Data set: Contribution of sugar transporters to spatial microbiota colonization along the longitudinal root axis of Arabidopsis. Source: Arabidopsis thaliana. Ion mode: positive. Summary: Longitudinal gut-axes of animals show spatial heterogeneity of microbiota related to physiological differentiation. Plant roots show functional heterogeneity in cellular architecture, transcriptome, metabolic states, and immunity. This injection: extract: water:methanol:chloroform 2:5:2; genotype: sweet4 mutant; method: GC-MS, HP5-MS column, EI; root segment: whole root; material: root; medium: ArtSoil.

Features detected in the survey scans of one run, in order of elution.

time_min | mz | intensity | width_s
8.17 | 64.0 | 3.0e3 | 3
8.17 | 100.0 | 6.9e3 | 2
8.17 | 155.0 | 2.0e3 | 2
8.17 | 114.0 | 1.8e3 | 2
8.17 | 115.9 | 1.7e3 | 4
8.18 | 174.1 | 7.4e3 | 2
8.20 | 209.0 | 1.7e3 | 2
8.21 | 221.0 | 2.0e3 | 2
8.24 | 144.0 | 2.8e3 | 2
8.25 | 248.0 | 3.3e3 | 2
8.26 | 61.0 | 2.7e3 | 2
8.26 | 90.0 | 2.1e3 | 2
8.26 | 152.0 | 1.7e3 | 2
8.26 | 101.0 | 6.9e3 | 2
8.26 | 145.0 | 2.4e3 | 2
8.26 | 104.0 | 2.2e3 | 4
8.27 | 103.0 | 9.5e3 | 2
8.27 | 118.0 | 7.0e3 | 2
8.27 | 119.0 | 4.2e3 | 2
8.27 | 191.1 | 4.2e3 | 2
8.27 | 88.0 | 3.8e3 | 2
8.27 | 66.9 | 2.7e3 | 20
8.27 | 95.0 | 2.6e3 | 2
8.27 | 102.0 | 1.7e3 | 5
8.27 | 235.1 | 1.4e3 | 1
8.27 | 100.0 | 5.5e3 | 4
8.27 | 89.0 | 3.3e3 | 3
8.27 | 205.0 | 2.2e3 | 2
8.30 | 231.0 | 1.4e3 | 2
8.31 | 193.0 | 1.5e3 | 2
8.31 | 194.0 | 6.1e3 | 2
8.31 | 228.0 | 2.8e3 | 1
8.31 | 98.0 | 1.8e3 | 3
8.31 | 195.0 | 1.7e3 | 1
8.32 | 211.0 | 1.8e3 | 2
8.32 | 241.0 | 3.5e3 | 2
8.32 | 242.1 | 2.6e3 | 1
8.32 | 227.0 | 1.9e3 | 1
8.32 | 336.0 | 6.3e3 | 1
8.35 | 144.1 | 1.8e3 | 2
8.36 | 217.0 | 3.3e3 | 2
8.39 | 114.0 | 1.5e3 | 2
8.41 | 91.0 | 7.2e3 | 2
8.41 | 65.0 | 5.5e3 | 2
8.41 | 115.0 | 4.6e3 | 3
8.41 | 64.0 | 2.7e3 | 2
8.41 | 119.0 | 3.8e3 | 2
8.41 | 128.0 | 2.7e3 | 2
8.41 | 159.1 | 2.3e3 | 2
8.42 | 80.0 | 5.8e3 | 2
8.43 | 113.0 | 2.6e3 | 3
8.43 | 100.0 | 3.6e3 | 2
8.44 | 116.0 | 8.1e3 | 2
8.44 | 144.0 | 1.7e3 | 2
8.44 | 132.0 | 1.1e4 | 2
8.45 | 85.1 | 7.0e3 | 2
8.45 | 71.1 | 6.4e3 | 2
8.45 | 146.1 | 3.2e3 | 2
8.45 | 141.1 | 1.6e3 | 2
8.45 | 99.0 | 2.8e3 | 2
8.45 | 66.9 | 2.7e3 | 7
8.45 | 84.0 | 2.5e3 | 2
8.45 | 109.0 | 1.8e3 | 2
8.45 | 129.0 | 5.4e3 | 2
8.45 | 145.0 | 2.9e3 | 2
8.46 | 157.0 | 3.6e3 | 2
8.47 | 228.0 | 8.5e3 | 1
8.48 | 98.1 | 3.1e3 | 2
8.48 | 125.0 | 2.1e3 | 2
8.49 | 211.1 | 1.8e3 | 2
8.49 | 171.1 | 3.2e3 | 2
8.49 | 205.0 | 1.4e3 | 2
8.51 | 186.0 | 3.1e3 | 2
8.56 | 264.1 | 1.5e3 | 2
8.56 | 114.0 | 6.0e3 | 2
8.56 | 87.0 | 5.2e3 | 2
8.56 | 172.0 | 5.0e3 | 2
8.56 | 263.1 | 3.1e3 | 2
8.56 | 262.1 | 9.9e3 | 2
8.56 | 188.0 | 2.8e3 | 2
8.56 | 116.0 | 2.7e3 | 2
8.57 | 144.0 | 2.1e3 | 2
8.57 | 170.1 | 1.6e3 | 2
8.57 | 259.0 | 3.3e3 | 2
8.58 | 180.0 | 2.8e3 | 1
8.59 | 240.0 | 7.4e3 | 1
8.61 | 102.1 | 1.1e4 | 2
8.61 | 260.1 | 5.1e3 | 1
8.61 | 142.1 | 2.8e3 | 2
8.61 | 170.0 | 2.0e3 | 2
8.61 | 232.1 | 9.6e3 | 1
8.61 | 233.1 | 2.7e3 | 1
8.61 | 258.0 | 1.3e3 | 2
8.63 | 128.0 | 3.6e3 | 3
8.63 | 173.1 | 4.8e3 | 2
8.63 | 156.1 | 4.2e3 | 2
8.63 | 99.0 | 3.8e3 | 2
8.63 | 155.1 | 2.7e3 | 2
8.64 | 84.1 | 4.2e3 | 3
8.64 | 97.0 | 2.5e3 | 7
8.64 | 98.0 | 2.1e3 | 3
8.64 | 82.0 | 1.9e3 | 3
8.64 | 83.0 | 2.6e3 | 3
8.64 | 114.0 | 1.8e3 | 2
8.64 | 129.0 | 9.9e3 | 2
8.64 | 101.0 | 7.4e3 | 2
8.64 | 217.0 | 4.7e3 | 2
8.64 | 88.0 | 3.3e3 | 3
8.64 | 293.1 | 3.2e3 | 1
8.64 | 96.0 | 2.8e3 | 2
8.64 | 375.1 | 1.4e3 | 2
8.65 | 116.0 | 1.2e4 | 2
8.65 | 120.0 | 1.1e4 | 2
8.65 | 203.0 | 9.6e3 | 2
8.65 | 219.1 | 7.3e3 | 1
8.65 | 113.0 | 7.0e3 | 2
8.65 | 373.1 | 5.8e3 | 2
8.65 | 220.1 | 3.4e3 | 2
8.65 | 374.1 | 2.4e3 | 1
8.65 | 112.0 | 2.0e3 | 3
8.65 | 171.0 | 1.8e3 | 2
8.65 | 95.0 | 1.6e3 | 3
8.65 | 104.0 | 1.2e4 | 2
8.65 | 70.0 | 9.1e3 | 2
8.65 | 175.0 | 8.7e3 | 2
8.65 | 297.1 | 7.7e3 | 2
8.65 | 176.0 | 7.3e3 | 2
8.65 | 91.0 | 6.5e3 | 2
8.65 | 287.0 | 6.0e3 | 2
8.65 | 106.0 | 5.3e3 | 2
8.65 | 89.8 | 5.2e3 | 2
8.65 | 387.1 | 5.0e3 | 1
8.65 | 237.0 | 3.9e3 | 2
8.65 | 93.0 | 3.0e3 | 3
8.65 | 252.0 | 2.7e3 | 2
8.65 | 91.9 | 2.3e3 | 2
8.65 | 81.0 | 1.9e3 | 6
8.65 | 295.1 | 1.9e3 | 2
8.65 | 359.0 | 1.9e3 | 2
8.65 | 215.0 | 1.4e3 | 2
8.65 | 161.0 | 6.4e3 | 2
8.65 | 224.0 | 4.8e3 | 2
8.65 | 241.0 | 3.8e3 | 2
8.65 | 143.0 | 3.4e3 | 2
8.65 | 108.9 | 3.4e3 | 2
8.65 | 162.0 | 1.9e3 | 2
8.65 | 311.1 | 1.8e3 | 1
8.65 | 312.1 | 1.7e3 | 1
8.65 | 238.0 | 1.4e3 | 2
8.66 | 281.0 | 1.7e3 | 2
8.66 | 187.0 | 1.4e3 | 2
8.66 | 111.0 | 1.8e3 | 2
8.69 | 224.0 | 3.4e3 | 2
8.69 | 175.0 | 2.8e3 | 2
8.69 | 254.0 | 2.7e3 | 2
8.69 | 238.0 | 2.0e3 | 2
8.69 | 66.9 | 1.9e3 | 20
8.69 | 247.0 | 1.3e3 | 1
8.70 | 217.0 | 1.7e3 | 2
8.71 | 146.1 | 6.7e3 | 2
8.71 | 286.1 | 3.6e3 | 2
8.71 | 144.0 | 3.3e3 | 2
8.72 | 129.0 | 7.1e3 | 2
8.72 | 101.0 | 6.7e3 | 2
8.73 | 116.0 | 4.1e3 | 2
8.73 | 99.0 | 1.7e3 | 4
8.73 | 142.0 | 1.6e3 | 2
8.73 | 172.0 | 1.3e3 | 3
8.74 | 136.9 | 3.6e3 | 2
8.74 | 164.9 | 2.4e3 | 2
8.75 | 155.0 | 1.0e4 | 2
8.75 | 171.0 | 8.6e3 | 1
8.75 | 162.9 | 4.3e3 | 2
8.75 | 120.9 | 1.6e3 | 2
8.77 | 83.0 | 2.2e3 | 2
8.77 | 198.0 | 5.3e3 | 1
8.77 | 211.1 | 4.5e3 | 2
8.77 | 236.0 | 1.7e3 | 2
8.77 | 68.0 | 2.6e3 | 2
8.78 | 224.0 | 1.4e3 | 1
8.78 | 152.9 | 1.3e3 | 2
8.80 | 341.0 | 2.3e3 | 2
8.80 | 429.1 | 1.4e3 | 1
8.81 | 231.1 | 5.8e3 | 2
8.82 | 136.0 | 1.0e4 | 2
8.82 | 106.0 | 7.9e3 | 2
8.82 | 89.9 | 1.4e3 | 2
8.85 | 173.0 | 2.5e3 | 2
8.85 | 129.0 | 3.0e3 | 2
8.86 | 220.0 | 3.5e3 | 1
8.86 | 170.0 | 1.7e3 | 2
8.86 | 210.9 | 1.6e3 | 2
8.86 | 221.1 | 1.3e3 | 2
8.86 | 117.0 | 8.9e3 | 3
8.86 | 219.1 | 8.6e3 | 2
8.86 | 260.1 | 1.8e3 | 2
8.87 | 114.1 | 1.4e3 | 4
8.88 | 183.0 | 1.5e3 | 2
8.89 | 100.0 | 1.0e4 | 3
8.89 | 116.0 | 6.5e3 | 2
8.89 | 108.5 | 3.8e3 | 1
8.89 | 68.0 | 2.2e3 | 2
8.89 | 128.0 | 2.1e3 | 4
8.89 | 84.0 | 2.0e3 | 3
8.89 | 98.0 | 1.9e3 | 3
8.89 | 216.1 | 1.1e4 | 2
8.89 | 217.1 | 3.1e3 | 2
8.89 | 86.0 | 3.0e3 | 4
8.89 | 101.0 | 3.0e3 | 4
8.89 | 157.0 | 2.3e3 | 2
8.90 | 140.0 | 1.3e3 | 3
8.91 | 108.0 | 1.4e3 | 12
8.92 | 340.9 | 1.8e3 | 1
8.92 | 156.1 | 2.9e3 | 2
8.93 | 85.1 | 2.9e3 | 2
8.99 | 203.0 | 2.0e3 | 1
8.99 | 117.0 | 6.4e3 | 4
8.99 | 201.0 | 1.5e3 | 2
9.00 | 162.0 | 1.6e3 | 1
9.00 | 112.0 | 3.0e3 | 1
9.00 | 256.0 | 1.9e3 | 1
9.01 | 86.0 | 8.5e3 | 1
9.01 | 100.0 | 5.8e3 | 2
9.02 | 276.1 | 4.4e3 | 1
9.03 | 218.1 | 1.6e3 | 2
9.03 | 172.0 | 6.1e3 | 2
9.03 | 173.0 | 4.1e3 | 1
9.03 | 129.0 | 3.6e3 | 2
9.03 | 116.0 | 3.5e3 | 2
9.03 | 113.0 | 2.0e3 | 2
9.04 | 183.0 | 4.4e3 | 2
9.04 | 156.1 | 2.7e3 | 2
9.04 | 109.0 | 2.3e3 | 1
9.04 | 68.0 | 1.6e3 | 2
9.04 | 111.0 | 1.4e3 | 2
9.04 | 278.0 | 1.4e3 | 2
9.05 | 217.0 | 2.0e3 | 2
9.08 | 98.0 | 1.8e3 | 2
9.09 | 324.9 | 6.4e3 | 1
9.10 | 116.0 | 4.6e3 | 2
9.10 | 101.0 | 2.2e3 | 4
9.10 | 240.0 | 1.9e3 | 2
9.10 | 144.0 | 1.7e3 | 2
9.13 | 83.0 | 1.6e3 | 2
9.13 | 71.1 | 5.3e3 | 2
9.13 | 85.1 | 3.8e3 | 2
9.13 | 113.0 | 3.7e3 | 2
9.13 | 84.0 | 1.6e3 | 3
9.14 | 254.1 | 3.5e3 | 1
9.14 | 203.0 | 1.8e3 | 2
9.14 | 239.0 | 1.7e3 | 2
9.16 | 180.0 | 3.8e3 | 2
9.19 | 98.0 | 1.5e3 | 2
9.20 | 82.0 | 1.6e3 | 2
9.20 | 83.0 | 1.3e3 | 2
9.20 | 140.0 | 1.4e3 | 2
9.20 | 156.0 | 1.7e3 | 1
9.21 | 183.0 | 2.5e3 | 2
9.24 | 281.0 | 1.6e3 | 2
9.25 | 114.0 | 1.3e3 | 3
9.26 | 129.0 | 2.3e3 | 2
9.26 | 116.0 | 3.9e3 | 2
9.26 | 144.0 | 1.9e3 | 2
9.26 | 100.0 | 7.1e3 | 2
9.26 | 179.0 | 1.8e3 | 2
9.26 | 200.0 | 1.8e3 | 2
9.27 | 202.0 | 4.3e3 | 1
9.27 | 186.0 | 3.1e3 | 2
9.28 | 292.1 | 1.0e4 | 1
9.28 | 205.1 | 4.3e3 | 1
9.28 | 102.0 | 3.7e3 | 2
9.28 | 190.1 | 3.2e3 | 2
9.28 | 307.1 | 2.4e3 | 1
9.28 | 191.0 | 2.2e3 | 2
9.28 | 217.0 | 1.8e3 | 2
9.28 | 103.0 | 6.8e3 | 2
9.28 | 183.0 | 1.4e3 | 2
9.28 | 117.0 | 5.4e3 | 3
9.29 | 101.0 | 3.3e3 | 3
9.29 | 89.0 | 1.9e3 | 3
9.30 | 95.0 | 1.3e3 | 2
9.30 | 222.0 | 2.2e3 | 1
9.30 | 341.0 | 2.1e3 | 2
9.32 | 285.1 | 5.0e3 | 1
9.32 | 86.0 | 3.2e3 | 2
9.32 | 174.1 | 3.2e3 | 1
9.32 | 185.0 | 2.5e3 | 2
9.32 | 227.0 | 1.4e3 | 1
9.35 | 255.1 | 4.7e3 | 2
9.35 | 256.1 | 4.4e3 | 1
9.35 | 99.0 | 3.9e3 | 2
9.35 | 112.9 | 2.5e3 | 1
9.35 | 241.1 | 8.6e3 | 1
9.37 | 143.0 | 2.6e3 | 2
9.37 | 245.0 | 1.0e4 | 1
9.38 | 340.9 | 1.6e3 | 1
9.41 | 191.0 | 1.8e3 | 2
9.42 | 103.0 | 5.4e3 | 2
9.42 | 205.0 | 1.3e3 | 1
9.45 | 221.1 | 9.4e3 | 2
9.45 | 281.0 | 5.1e3 | 2
9.45 | 355.0 | 4.2e3 | 2
9.45 | 355.1 | 4.4e3 | 1
9.45 | 267.0 | 4.1e3 | 1
9.45 | 443.2 | 3.6e3 | 1
9.45 | 267.9 | 1.5e3 | 1
9.46 | 217.1 | 4.4e3 | 1
9.46 | 213.1 | 2.1e3 | 1
9.46 | 254.0 | 1.2e3 | 1
9.50 | 119.0 | 2.3e3 | 2
9.50 | 132.0 | 1.0e4 | 2
9.50 | 61.0 | 2.1e3 | 2
9.50 | 93.0 | 1.4e3 | 11
9.51 | 171.1 | 2.7e3 | 2
9.51 | 187.1 | 2.2e3 | 2
9.51 | 82.1 | 1.1e4 | 2
9.51 | 67.0 | 8.8e3 | 2
9.51 | 81.1 | 8.1e3 | 2
9.51 | 157.1 | 6.9e3 | 2
9.51 | 86.0 | 5.1e3 | 2
9.51 | 185.0 | 2.8e3 | 2
9.51 | 141.1 | 1.8e3 | 2
9.51 | 153.1 | 2.5e3 | 1
9.51 | 172.1 | 1.5e3 | 2
9.53 | 240.0 | 1.5e3 | 1
9.54 | 241.0 | 6.1e3 | 1
9.54 | 256.0 | 2.2e3 | 1
9.59 | 193.0 | 7.8e3 | 2
9.59 | 91.0 | 3.5e3 | 2
9.59 | 150.9 | 1.3e3 | 4
9.60 | 101.1 | 7.7e3 | 2
9.60 | 119.0 | 6.5e3 | 2
9.60 | 174.0 | 4.2e3 | 2
9.60 | 175.0 | 1.6e3 | 2
9.60 | 216.1 | 1.1e4 | 2
9.60 | 117.0 | 9.6e3 | 2
9.60 | 132.0 | 8.9e3 | 2
9.60 | 114.1 | 7.7e3 | 2
9.60 | 103.0 | 7.3e3 | 2
9.60 | 190.1 | 5.7e3 | 2
9.60 | 115.0 | 5.4e3 | 2
9.60 | 217.1 | 4.4e3 | 2
9.60 | 208.0 | 3.1e3 | 2
9.60 | 172.0 | 2.9e3 | 2
9.60 | 163.0 | 2.8e3 | 1
9.60 | 86.0 | 2.7e3 | 2
9.60 | 144.0 | 2.6e3 | 2
9.60 | 88.0 | 2.3e3 | 2
9.60 | 85.0 | 2.0e3 | 2
9.60 | 207.0 | 8.2e3 | 2
9.60 | 191.0 | 3.5e3 | 2
9.60 | 102.0 | 3.3e3 | 2
9.60 | 89.0 | 2.3e3 | 2
9.60 | 173.0 | 1.6e3 | 2
9.60 | 99.0 | 1.3e3 | 2
9.64 | 84.0 | 2.9e3 | 2
9.64 | 230.1 | 6.7e3 | 1
9.64 | 154.1 | 2.1e3 | 2
9.64 | 221.0 | 3.0e3 | 2
9.64 | 128.0 | 1.7e3 | 2
9.64 | 281.0 | 1.6e3 | 2
9.67 | 129.0 | 3.6e3 | 2
9.71 | 179.0 | 1.4e3 | 2
9.71 | 151.0 | 1.4e3 | 2
9.71 | 194.0 | 1.4e3 | 2
9.72 | 202.0 | 1.7e3 | 2
9.72 | 213.0 | 1.4e3 | 2
9.72 | 243.0 | 1.3e3 | 2
9.76 | 247.0 | 2.7e3 | 2
9.76 | 102.0 | 1.9e3 | 2
9.76 | 101.0 | 2.5e3 | 2
9.77 | 198.0 | 2.0e3 | 2
9.79 | 96.0 | 1.4e3 | 9
9.80 | 93.0 | 1.4e3 | 5
9.80 | 240.0 | 4.1e3 | 2
9.80 | 254.0 | 1.3e3 | 2
9.81 | 221.1 | 4.1e3 | 2
9.81 | 281.0 | 2.0e3 | 2
9.81 | 266.9 | 1.3e3 | 2
9.81 | 355.0 | 1.3e3 | 2
9.82 | 306.1 | 4.6e3 | 2
9.82 | 143.0 | 3.5e3 | 2
9.82 | 234.0 | 3.5e3 | 1
9.82 | 116.0 | 2.2e3 | 2
9.82 | 233.1 | 2.4e3 | 1
9.82 | 307.1 | 1.7e3 | 2
9.83 | 145.1 | 1.1e4 | 2
9.83 | 111.1 | 4.7e3 | 1
9.83 | 95.0 | 1.8e3 | 2
9.83 | 213.1 | 1.4e3 | 2
9.83 | 303.1 | 2.0e3 | 1
9.83 | 219.0 | 1.8e3 | 2
9.83 | 185.0 | 1.9e3 | 3
9.89 | 103.0 | 5.8e3 | 2
9.89 | 160.0 | 2.5e3 | 1
9.89 | 158.0 | 2.2e3 | 2
9.89 | 205.0 | 2.2e3 | 2
9.89 | 188.0 | 2.1e3 | 1
9.89 | 156.0 | 1.7e3 | 2
9.89 | 163.0 | 1.6e3 | 2
